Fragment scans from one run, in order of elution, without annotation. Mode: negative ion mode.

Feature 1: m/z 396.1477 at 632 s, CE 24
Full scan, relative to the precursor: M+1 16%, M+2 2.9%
61.9871 335
91.9078 66
92.0765 111
209.8073 74
248.2658 79
303.1224 74
311.1694 999
312.1733 216
339.1997 158

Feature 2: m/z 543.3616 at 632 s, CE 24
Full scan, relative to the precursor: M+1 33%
61.9869 243
83.0238 999
92.0745 125
148.0186 78
298.2766 86

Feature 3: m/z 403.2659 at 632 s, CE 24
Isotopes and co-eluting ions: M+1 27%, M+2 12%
61.9870 368
109.0695 156
269.0339 159
403.2637 999

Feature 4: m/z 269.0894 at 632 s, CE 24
59.0125 999
61.9870 197
223.8818 114
267.2333 225

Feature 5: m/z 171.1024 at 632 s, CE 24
54.0853 117
59.0124 204
61.9869 394
89.0233 291
92.0761 116
125.8914 388
127.1118 381
134.8646 209
153.0916 242
154.9468 186
168.8363 296
168.9890 202
169.1222 118
171.1021 999

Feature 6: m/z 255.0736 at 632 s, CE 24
253.2176 999

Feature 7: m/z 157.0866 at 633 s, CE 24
57.9743 44
59.0124 52
89.0231 59
98.9380 66
100.9325 279
113.0962 38
113.9250 217
115.9197 999
157.0867 146

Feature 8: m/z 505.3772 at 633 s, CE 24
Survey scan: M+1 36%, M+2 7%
59.0125 999
61.9869 32
283.9185 31
334.0690 31
355.4304 30
445.3537 88
459.3284 518
460.3306 197

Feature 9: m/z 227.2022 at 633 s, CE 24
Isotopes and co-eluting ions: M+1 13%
59.0124 67
61.9869 160
225.1861 35
227.2018 999

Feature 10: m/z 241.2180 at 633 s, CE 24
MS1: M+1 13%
59.0124 70
61.9870 222
92.0717 76
92.0772 77
92.1179 34
197.1555 39
241.2175 999

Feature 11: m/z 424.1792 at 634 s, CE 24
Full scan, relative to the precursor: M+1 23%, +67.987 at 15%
55.9232 112
61.9869 341
327.8845 174
339.2011 999
340.2056 313
411.9366 160
424.1800 208

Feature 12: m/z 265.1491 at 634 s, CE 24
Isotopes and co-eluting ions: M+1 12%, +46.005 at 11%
61.9870 209
73.9828 86
96.9457 123
174.9331 111
180.0330 171
265.1482 999

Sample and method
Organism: Homo sapiens
Mass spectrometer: Thermo Q Exactive Orbitrap
Run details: strain: mobilized peripheral blood CD34+ cells; material: cultured cells; group: mPB-CD34+; chromatography: Reversed phase; ACQUITY UPLC HSS T3 (150 x 2.1mm,1.8um)
Study: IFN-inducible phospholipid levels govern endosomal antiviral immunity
